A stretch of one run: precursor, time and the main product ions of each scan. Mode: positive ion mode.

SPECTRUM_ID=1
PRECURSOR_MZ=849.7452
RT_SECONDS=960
ProductMz | abundance (%)
109.101 | 5
163.147 | 4
177.163 | 7
189.163 | 8
191.178 | 10
203.179 | 14
205.193 | 4
217.194 | 8
245.225 | 6
407.367 | 29
408.370 | 9
425.378 | 100
426.381 | 26
427.383 | 3
END

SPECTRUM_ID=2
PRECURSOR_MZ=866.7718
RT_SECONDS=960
ProductMz | abundance (%)
177.163 | 4
189.163 | 5
203.179 | 7
245.225 | 6
407.367 | 17
408.370 | 5
425.379 | 100
426.381 | 26
427.384 | 4
442.403 | 11
443.407 | 4
END

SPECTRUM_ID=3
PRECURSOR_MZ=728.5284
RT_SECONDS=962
ProductMz | abundance (%)
207.100 | 5
235.095 | 6
237.074 | 6
239.091 | 11
257.101 | 10
279.085 | 38
297.096 | 54
298.099 | 8
335.146 | 5
353.159 | 100
354.161 | 19
369.226 | 13
409.221 | 43
410.224 | 11
427.230 | 5
465.282 | 10
512.356 | 5
539.357 | 27
540.360 | 11
541.370 | 5
595.421 | 7
651.481 | 9
END

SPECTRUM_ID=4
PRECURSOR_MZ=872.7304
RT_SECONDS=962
ProductMz | abundance (%)
427.384 | 4
447.359 | 100
448.362 | 37
449.365 | 6
465.370 | 96
466.373 | 34
467.375 | 6
488.386 | 3
872.733 | 6
END

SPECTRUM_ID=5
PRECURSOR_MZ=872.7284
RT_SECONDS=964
ProductMz | abundance (%)
395.367 | 6
426.382 | 10
427.384 | 7
447.359 | 100
447.413 | 5
448.364 | 29
449.365 | 4
465.368 | 52
466.372 | 21
694.632 | 5
872.735 | 3
END

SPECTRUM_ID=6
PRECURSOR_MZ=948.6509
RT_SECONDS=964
ProductMz | abundance (%)
219.174 | 9
429.190 | 19
485.254 | 36
486.259 | 7
541.316 | 55
542.319 | 18
595.254 | 19
596.257 | 6
597.379 | 12
598.381 | 5
651.318 | 41
652.321 | 12
653.440 | 9
707.378 | 48
708.382 | 23
709.381 | 4
763.441 | 47
764.444 | 22
765.451 | 5
819.499 | 9
820.508 | 5
948.655 | 100
END

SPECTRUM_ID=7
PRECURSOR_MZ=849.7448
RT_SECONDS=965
ProductMz | abundance (%)
109.102 | 5
177.165 | 6
189.159 | 12
191.179 | 7
203.179 | 10
217.193 | 12
221.188 | 5
245.227 | 5
257.220 | 5
407.365 | 33
408.368 | 7
409.375 | 6
418.180 | 13
419.188 | 5
425.378 | 100
426.380 | 27
436.195 | 8
535.351 | 36
536.360 | 8
660.448 | 5
807.991 | 8
808.993 | 5
END

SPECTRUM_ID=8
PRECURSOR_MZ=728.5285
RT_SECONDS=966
ProductMz | abundance (%)
237.075 | 10
255.086 | 11
261.074 | 7
279.084 | 40
297.096 | 57
298.100 | 9
335.148 | 6
336.144 | 7
353.158 | 100
354.161 | 21
367.210 | 10
409.221 | 33
410.225 | 10
427.231 | 7
465.284 | 16
539.357 | 32
540.359 | 12
595.417 | 12
651.481 | 15
652.484 | 6
666.530 | 11
667.533 | 7
END

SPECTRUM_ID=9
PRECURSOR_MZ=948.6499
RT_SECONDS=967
ProductMz | abundance (%)
219.174 | 6
259.168 | 37
429.190 | 24
485.253 | 32
486.255 | 6
541.315 | 67
542.318 | 15
595.251 | 15
597.377 | 14
598.383 | 7
601.481 | 7
602.487 | 5
651.317 | 26
652.322 | 10
653.420 | 6
707.378 | 49
708.387 | 14
763.440 | 45
764.441 | 22
765.450 | 5
819.496 | 5
948.658 | 100
END

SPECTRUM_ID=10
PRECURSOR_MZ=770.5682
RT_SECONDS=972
ProductMz | abundance (%)
235.097 | 6
261.075 | 6
263.090 | 11
279.086 | 11
307.080 | 53
308.083 | 8
325.090 | 100
326.094 | 17
339.143 | 3
343.101 | 5
381.153 | 64
382.156 | 12
399.165 | 18
437.216 | 11
455.227 | 3
493.277 | 7
511.289 | 18
512.292 | 6
567.354 | 4
623.416 | 15
624.418 | 6
END

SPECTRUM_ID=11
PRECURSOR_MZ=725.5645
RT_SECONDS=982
ProductMz | abundance (%)
248.126 | 5
294.133 | 100
295.136 | 18
312.143 | 17
313.144 | 3
354.154 | 5
406.257 | 4
424.268 | 8
466.279 | 5
512.357 | 3
536.394 | 11
537.398 | 4
666.532 | 7
END

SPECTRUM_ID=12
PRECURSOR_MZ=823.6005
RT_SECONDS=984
ProductMz | abundance (%)
332.150 | 13
334.163 | 28
350.160 | 26
352.174 | 100
353.178 | 9
374.158 | 36
375.163 | 7
392.170 | 33
448.232 | 81
449.239 | 19
462.286 | 13
464.300 | 29
504.296 | 24
505.297 | 8
522.306 | 9
560.358 | 10
634.430 | 24
635.432 | 11
636.440 | 7
690.492 | 7
746.556 | 14
823.600 | 9
END

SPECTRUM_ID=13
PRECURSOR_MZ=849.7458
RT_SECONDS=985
ProductMz | abundance (%)
109.102 | 5
135.117 | 4
177.164 | 4
189.163 | 4
191.179 | 21
192.182 | 3
203.179 | 14
205.194 | 3
217.194 | 17
221.188 | 4
245.225 | 7
407.367 | 43
408.370 | 13
425.378 | 100
426.381 | 33
427.383 | 5
END

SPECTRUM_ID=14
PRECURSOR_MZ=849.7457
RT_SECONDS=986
ProductMz | abundance (%)
109.101 | 3
189.163 | 3
191.179 | 19
203.179 | 13
217.194 | 16
221.189 | 4
407.367 | 32
408.370 | 11
425.379 | 100
426.381 | 26
427.384 | 4
END

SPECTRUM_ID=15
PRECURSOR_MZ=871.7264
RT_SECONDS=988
ProductMz | abundance (%)
426.381 | 5
427.382 | 4
447.360 | 100
448.362 | 29
449.367 | 4
465.370 | 99
466.373 | 32
467.377 | 4
488.384 | 4
871.728 | 8
END

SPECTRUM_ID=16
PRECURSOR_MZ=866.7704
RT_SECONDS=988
ProductMz | abundance (%)
191.178 | 12
203.179 | 7
217.194 | 8
407.366 | 18
408.370 | 5
425.378 | 100
426.381 | 34
427.382 | 4
442.403 | 13
443.406 | 4
END

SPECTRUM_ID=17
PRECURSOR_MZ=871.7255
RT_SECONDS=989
ProductMz | abundance (%)
426.380 | 4
427.383 | 3
447.359 | 96
448.362 | 31
449.366 | 5
465.371 | 100
466.373 | 31
467.376 | 4
488.387 | 3
871.732 | 7
END

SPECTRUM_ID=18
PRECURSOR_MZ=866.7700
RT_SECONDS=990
ProductMz | abundance (%)
191.179 | 11
203.177 | 5
217.194 | 7
407.366 | 15
408.371 | 5
425.377 | 100
426.380 | 33
427.383 | 4
442.405 | 15
443.406 | 4
END

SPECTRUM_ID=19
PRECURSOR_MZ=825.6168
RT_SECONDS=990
ProductMz | abundance (%)
332.149 | 3
334.164 | 38
335.168 | 7
350.158 | 6
352.175 | 100
353.177 | 18
392.169 | 4
394.185 | 3
412.198 | 3
448.233 | 5
464.300 | 29
465.303 | 8
524.322 | 5
576.426 | 7
636.449 | 10
637.452 | 3
748.569 | 5
825.621 | 10
END

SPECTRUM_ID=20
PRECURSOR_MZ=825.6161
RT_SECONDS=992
ProductMz | abundance (%)
306.168 | 3
334.164 | 32
335.168 | 5
350.159 | 5
352.175 | 100
353.178 | 19
392.168 | 3
394.187 | 4
448.235 | 5
464.300 | 33
465.305 | 8
466.534 | 8
524.320 | 4
576.427 | 7
636.445 | 11
637.447 | 5
748.572 | 5
825.619 | 12
END

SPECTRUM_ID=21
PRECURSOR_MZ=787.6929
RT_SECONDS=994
ProductMz | abundance (%)
107.086 | 5
121.102 | 21
149.095 | 9
153.091 | 10
167.106 | 56
168.109 | 6
363.325 | 100
364.328 | 27
END

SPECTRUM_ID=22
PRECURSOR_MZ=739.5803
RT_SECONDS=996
ProductMz | abundance (%)
233.080 | 4
251.090 | 25
269.101 | 100
290.138 | 4
306.133 | 7
308.149 | 84
309.151 | 17
311.111 | 6
326.159 | 31
327.163 | 5
348.142 | 7
381.226 | 22
404.205 | 5
420.273 | 4
438.285 | 25
439.288 | 6
493.352 | 5
550.409 | 13
551.412 | 5
553.371 | 6
662.536 | 4
665.498 | 3
END

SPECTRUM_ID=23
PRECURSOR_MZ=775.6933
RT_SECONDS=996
ProductMz | abundance (%)
95.087 | 8
123.081 | 4
141.091 | 100
142.094 | 7
351.325 | 63
352.328 | 17
425.380 | 5
END

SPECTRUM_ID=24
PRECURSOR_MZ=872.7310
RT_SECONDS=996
ProductMz | abundance (%)
447.359 | 94
448.362 | 33
449.364 | 5
465.370 | 100
466.372 | 36
467.374 | 6
488.387 | 4
872.731 | 4
END

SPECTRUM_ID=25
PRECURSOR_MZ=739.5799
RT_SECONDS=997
ProductMz | abundance (%)
251.090 | 36
269.101 | 100
290.138 | 4
306.132 | 10
308.148 | 87
309.151 | 15
311.111 | 12
324.141 | 5
326.158 | 30
327.163 | 4
348.144 | 7
381.226 | 25
420.272 | 4
436.269 | 5
438.285 | 26
439.286 | 7
493.349 | 5
550.410 | 15
551.416 | 5
553.374 | 11
662.538 | 4
665.498 | 4
END

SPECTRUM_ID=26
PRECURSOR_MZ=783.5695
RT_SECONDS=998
ProductMz | abundance (%)
149.094 | 3
175.132 | 3
251.086 | 7
269.105 | 4
308.151 | 4
310.123 | 4
333.137 | 5
337.105 | 3
351.144 | 10
360.320 | 4
381.233 | 5
463.276 | 3
466.528 | 2
524.276 | 3
553.367 | 3
593.409 | 3
602.491 | 5
682.503 | 3
780.621 | 6
781.609 | 18
781.753 | 2
783.573 | 100
END

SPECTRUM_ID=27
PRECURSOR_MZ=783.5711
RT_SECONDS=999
ProductMz | abundance (%)
93.073 | 6
139.077 | 16
175.131 | 6
211.048 | 6
261.218 | 7
308.151 | 6
333.130 | 7
339.103 | 7
351.147 | 13
360.319 | 21
363.329 | 30
395.170 | 7
409.390 | 6
411.164 | 7
433.302 | 15
465.279 | 19
601.495 | 7
682.481 | 10
767.528 | 7
780.604 | 30
781.615 | 45
783.572 | 100
END

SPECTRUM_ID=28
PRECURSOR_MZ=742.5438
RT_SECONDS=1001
ProductMz | abundance (%)
251.091 | 76
252.094 | 9
269.101 | 88
270.105 | 10
308.148 | 100
309.152 | 47
310.152 | 7
311.111 | 24
326.158 | 17
381.226 | 58
382.230 | 14
420.272 | 7
423.238 | 15
438.284 | 12
439.290 | 10
441.248 | 12
493.353 | 10
550.410 | 14
551.413 | 17
553.372 | 24
554.377 | 9
665.500 | 10
END

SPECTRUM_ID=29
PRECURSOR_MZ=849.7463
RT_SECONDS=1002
ProductMz | abundance (%)
163.148 | 5
177.163 | 5
205.194 | 3
231.210 | 5
245.225 | 3
299.273 | 5
407.368 | 18
408.371 | 6
425.381 | 100
426.382 | 26
427.384 | 3
END

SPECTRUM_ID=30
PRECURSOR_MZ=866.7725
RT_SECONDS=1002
ProductMz | abundance (%)
407.367 | 9
425.380 | 100
426.381 | 21
442.405 | 27
443.407 | 7
END

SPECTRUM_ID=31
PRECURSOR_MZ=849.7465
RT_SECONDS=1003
ProductMz | abundance (%)
163.147 | 5
177.163 | 5
205.194 | 3
231.210 | 5
245.225 | 3
299.272 | 5
407.368 | 18
408.371 | 6
425.381 | 100
426.382 | 25
427.385 | 3
END

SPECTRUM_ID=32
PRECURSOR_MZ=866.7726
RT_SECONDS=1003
ProductMz | abundance (%)
407.367 | 9
425.379 | 100
426.381 | 22
427.384 | 3
442.405 | 25
443.407 | 7
END

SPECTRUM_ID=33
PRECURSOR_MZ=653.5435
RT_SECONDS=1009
ProductMz | abundance (%)
161.059 | 4
179.069 | 5
207.064 | 12
225.076 | 100
243.085 | 39
262.106 | 10
264.122 | 35
265.125 | 6
280.116 | 13
281.120 | 3
282.132 | 22
283.135 | 3
337.200 | 3
355.211 | 31
394.257 | 5
467.336 | 19
579.460 | 4
END

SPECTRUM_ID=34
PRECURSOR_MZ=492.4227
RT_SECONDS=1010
ProductMz | abundance (%)
171.013 | 3
177.054 | 40
178.059 | 4
195.064 | 62
196.068 | 4
307.296 | 22
308.300 | 7
321.314 | 40
322.318 | 9
457.397 | 9
458.401 | 4
475.299 | 5
475.396 | 100
476.399 | 42
477.396 | 11
END

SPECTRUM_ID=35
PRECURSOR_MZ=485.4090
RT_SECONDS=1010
ProductMz | abundance (%)
109.102 | 4
125.096 | 5
163.147 | 12
177.163 | 15
191.177 | 3
195.172 | 5
203.178 | 4
205.194 | 5
217.194 | 5
231.208 | 11
245.226 | 6
299.271 | 7
321.313 | 5
407.366 | 28
408.368 | 9
409.379 | 6
425.377 | 100
426.380 | 36
427.387 | 8
447.359 | 9
465.365 | 11
485.407 | 31
END

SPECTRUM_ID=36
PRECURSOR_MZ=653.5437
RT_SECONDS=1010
ProductMz | abundance (%)
161.059 | 4
179.070 | 5
192.138 | 4
207.065 | 12
225.075 | 100
243.085 | 37
262.106 | 13
264.122 | 44
265.125 | 7
280.117 | 14
281.121 | 3
282.133 | 28
283.136 | 4
337.200 | 4
355.211 | 31
392.242 | 4
394.257 | 6
467.336 | 20
579.461 | 4
END

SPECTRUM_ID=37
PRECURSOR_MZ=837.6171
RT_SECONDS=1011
ProductMz | abundance (%)
318.168 | 5
346.164 | 41
347.167 | 8
364.175 | 100
365.178 | 20
406.184 | 5
476.301 | 34
477.301 | 10
536.321 | 6
588.425 | 6
648.445 | 11
649.452 | 4
760.571 | 6
837.621 | 13
END

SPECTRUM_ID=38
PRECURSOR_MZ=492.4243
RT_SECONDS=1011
ProductMz | abundance (%)
177.053 | 17
195.064 | 27
307.296 | 9
321.314 | 45
322.318 | 15
429.405 | 3
457.397 | 15
458.406 | 4
475.294 | 4
475.397 | 100
476.398 | 37
477.403 | 10
END

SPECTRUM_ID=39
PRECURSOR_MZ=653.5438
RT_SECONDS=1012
ProductMz | abundance (%)
190.122 | 5
192.138 | 9
207.064 | 5
225.075 | 43
236.127 | 3
243.085 | 13
262.106 | 8
264.123 | 100
265.125 | 17
280.116 | 9
282.133 | 67
283.136 | 11
337.199 | 8
355.210 | 14
394.257 | 15
395.261 | 3
467.336 | 10
506.383 | 4
END

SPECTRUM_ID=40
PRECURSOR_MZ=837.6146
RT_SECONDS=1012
ProductMz | abundance (%)
318.171 | 4
346.164 | 51
347.167 | 11
364.175 | 100
365.178 | 20
406.185 | 7
424.195 | 4
476.300 | 45
477.303 | 13
536.321 | 12
537.326 | 4
588.425 | 8
648.447 | 16
649.452 | 7
760.571 | 8
761.585 | 4
837.619 | 17
END

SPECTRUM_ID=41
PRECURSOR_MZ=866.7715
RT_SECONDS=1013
ProductMz | abundance (%)
163.147 | 7
177.163 | 6
231.210 | 7
245.225 | 3
407.366 | 13
408.369 | 4
425.378 | 100
426.380 | 35
427.383 | 4
442.404 | 31
443.407 | 10
END

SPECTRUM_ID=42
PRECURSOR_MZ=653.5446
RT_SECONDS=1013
ProductMz | abundance (%)
190.122 | 4
192.137 | 9
207.065 | 6
225.075 | 59
236.127 | 4
243.085 | 11
262.106 | 4
264.122 | 100
265.125 | 17
280.116 | 5
282.133 | 74
283.136 | 12
337.200 | 22
355.211 | 13
394.257 | 16
395.262 | 5
467.336 | 16
506.383 | 4
END

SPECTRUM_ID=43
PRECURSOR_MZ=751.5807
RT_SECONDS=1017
ProductMz | abundance (%)
302.137 | 6
320.149 | 100
321.151 | 20
338.158 | 38
339.163 | 7
432.273 | 4
450.284 | 33
451.288 | 9
562.410 | 16
563.410 | 5
674.534 | 5
751.580 | 3
END

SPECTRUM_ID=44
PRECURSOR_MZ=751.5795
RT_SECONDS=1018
ProductMz | abundance (%)
256.132 | 3
274.142 | 4
302.138 | 6
320.149 | 100
321.152 | 21
338.159 | 37
339.162 | 6
432.272 | 5
450.285 | 35
451.288 | 9
562.409 | 22
563.413 | 7
674.534 | 6
751.581 | 3
END

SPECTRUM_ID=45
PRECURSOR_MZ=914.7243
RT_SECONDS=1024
ProductMz | abundance (%)
141.090 | 3
191.177 | 3
365.335 | 6
383.332 | 7
409.381 | 12
410.382 | 6
716.654 | 18
717.657 | 6
734.665 | 100
735.668 | 44
736.671 | 9
896.720 | 11
897.719 | 7
END

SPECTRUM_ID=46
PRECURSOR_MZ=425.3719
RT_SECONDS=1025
ProductMz | abundance (%)
95.086 | 9
123.080 | 6
141.091 | 100
142.094 | 9
169.122 | 12
365.339 | 30
366.343 | 8
END

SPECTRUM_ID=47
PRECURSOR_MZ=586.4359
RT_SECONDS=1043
ProductMz | abundance (%)
139.074 | 3
151.146 | 2
191.178 | 3
219.172 | 3
265.179 | 13
266.183 | 2
283.187 | 21
284.192 | 3
418.247 | 2
474.314 | 22
475.315 | 6
530.375 | 65
531.379 | 19
532.384 | 3
586.438 | 100
END

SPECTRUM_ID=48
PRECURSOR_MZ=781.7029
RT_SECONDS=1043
ProductMz | abundance (%)
95.086 | 10
97.103 | 4
111.117 | 4
123.080 | 24
125.132 | 3
141.091 | 100
142.093 | 10
391.356 | 46
392.360 | 12
END

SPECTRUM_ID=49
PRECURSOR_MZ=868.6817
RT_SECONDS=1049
ProductMz | abundance (%)
261.220 | 3
362.158 | 5
380.167 | 4
436.230 | 5
688.625 | 14
689.628 | 6
706.634 | 100
706.716 | 5
707.638 | 47
708.639 | 9
868.681 | 7
END

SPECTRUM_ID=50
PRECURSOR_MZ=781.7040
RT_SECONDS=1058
ProductMz | abundance (%)
111.045 | 3
121.101 | 26
125.059 | 5
149.096 | 16
167.106 | 87
168.109 | 10
391.357 | 100
392.359 | 32
END

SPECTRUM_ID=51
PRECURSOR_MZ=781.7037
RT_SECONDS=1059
ProductMz | abundance (%)
121.101 | 25
125.060 | 4
149.096 | 14
167.106 | 71
168.109 | 8
391.357 | 100
392.360 | 26
393.363 | 3
END

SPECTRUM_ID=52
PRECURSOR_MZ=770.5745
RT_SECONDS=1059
ProductMz | abundance (%)
121.101 | 31
149.095 | 16
167.106 | 86
169.122 | 17
265.069 | 23
267.084 | 25
283.081 | 23
285.095 | 43
307.079 | 16
325.091 | 27
339.142 | 22
341.159 | 29
381.154 | 77
391.356 | 100
392.360 | 27
437.216 | 38
453.285 | 21
455.230 | 15
511.292 | 16
567.352 | 22
583.420 | 21
623.415 | 16
END

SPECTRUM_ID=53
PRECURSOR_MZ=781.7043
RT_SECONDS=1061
ProductMz | abundance (%)
121.102 | 22
125.060 | 4
149.096 | 12
167.107 | 69
168.109 | 7
391.358 | 100
392.360 | 23
END

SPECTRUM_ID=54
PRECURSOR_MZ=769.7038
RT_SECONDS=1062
ProductMz | abundance (%)
93.070 | 3
111.044 | 3
121.101 | 34
122.104 | 3
125.060 | 5
149.096 | 17
155.106 | 16
167.106 | 83
168.109 | 9
169.121 | 15
265.070 | 4
341.159 | 4
379.356 | 14
380.358 | 4
381.154 | 7
391.357 | 100
392.359 | 30
393.362 | 4
437.215 | 4
END

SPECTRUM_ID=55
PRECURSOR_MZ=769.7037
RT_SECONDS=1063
ProductMz | abundance (%)
93.071 | 4
121.101 | 28
125.059 | 5
149.095 | 15
155.106 | 19
167.106 | 85
168.110 | 9
169.121 | 12
267.085 | 4
285.096 | 4
307.081 | 5
325.089 | 5
341.159 | 5
379.356 | 17
380.359 | 5
381.154 | 15
391.356 | 100
392.360 | 27
437.218 | 8
455.227 | 4
554.403 | 5
567.353 | 5
END

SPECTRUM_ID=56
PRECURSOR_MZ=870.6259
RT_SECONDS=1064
ProductMz | abundance (%)
305.102 | 10
323.112 | 100
324.114 | 14
362.159 | 20
363.163 | 9
379.173 | 51
380.171 | 38
381.173 | 15
397.185 | 50
398.190 | 11
436.232 | 38
437.236 | 21
439.193 | 13
509.310 | 79
510.312 | 25
621.436 | 23
679.495 | 10
681.456 | 24
682.462 | 11
793.583 | 20
794.587 | 10
870.628 | 20
END

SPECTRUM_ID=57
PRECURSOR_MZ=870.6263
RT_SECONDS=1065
ProductMz | abundance (%)
305.101 | 8
323.111 | 100
324.114 | 16
362.159 | 22
363.161 | 10
379.174 | 54
380.171 | 36
381.172 | 12
397.185 | 57
398.189 | 12
436.233 | 31
437.238 | 17
439.194 | 12
492.294 | 8
509.312 | 90
510.313 | 25
621.438 | 20
678.493 | 8
679.499 | 8
681.458 | 24
793.580 | 18
870.628 | 15
END

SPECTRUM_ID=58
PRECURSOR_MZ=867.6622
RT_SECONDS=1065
ProductMz | abundance (%)
323.112 | 43
360.142 | 9
362.159 | 50
363.159 | 8
378.155 | 11
379.174 | 20
380.170 | 75
381.173 | 15
397.182 | 21
434.218 | 8
436.233 | 100
437.235 | 21
492.296 | 20
509.310 | 33
548.355 | 15
566.367 | 13
621.434 | 10
678.492 | 31
679.494 | 11
790.617 | 9
793.585 | 8
867.664 | 17
END

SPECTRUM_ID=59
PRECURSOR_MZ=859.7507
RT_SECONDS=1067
ProductMz | abundance (%)
121.101 | 18
149.096 | 10
167.106 | 59
168.109 | 6
391.357 | 100
392.360 | 29
393.362 | 4
END

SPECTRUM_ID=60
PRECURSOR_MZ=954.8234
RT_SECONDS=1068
ProductMz | abundance (%)
109.102 | 5
135.117 | 3
137.132 | 3
149.132 | 5
163.148 | 6
189.163 | 4
191.179 | 21
192.182 | 3
203.179 | 5
205.195 | 6
217.194 | 8
219.210 | 13
257.225 | 4
271.241 | 3
409.384 | 100
410.386 | 22
469.405 | 47
470.407 | 12
486.430 | 3
END

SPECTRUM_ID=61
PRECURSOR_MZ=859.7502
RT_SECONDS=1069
ProductMz | abundance (%)
121.101 | 15
149.096 | 8
167.106 | 45
168.109 | 5
391.358 | 100
392.360 | 23
END

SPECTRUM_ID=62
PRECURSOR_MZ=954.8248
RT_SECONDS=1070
ProductMz | abundance (%)
109.102 | 5
135.117 | 3
137.132 | 3
149.132 | 5
163.148 | 5
189.163 | 4
191.179 | 21
203.179 | 5
205.194 | 5
217.194 | 7
219.210 | 13
257.225 | 4
271.241 | 3
409.385 | 100
410.387 | 22
469.406 | 48
470.408 | 12
486.431 | 3
END

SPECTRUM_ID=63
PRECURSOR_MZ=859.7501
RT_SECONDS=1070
ProductMz | abundance (%)
121.101 | 16
149.096 | 9
167.107 | 45
168.109 | 5
391.358 | 100
392.360 | 22
END

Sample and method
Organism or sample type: Euphorbia milii
MS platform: Maxis II q-TOF
Preparation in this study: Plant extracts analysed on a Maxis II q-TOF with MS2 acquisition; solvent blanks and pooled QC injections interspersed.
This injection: material: stem
Title: Various plant parts
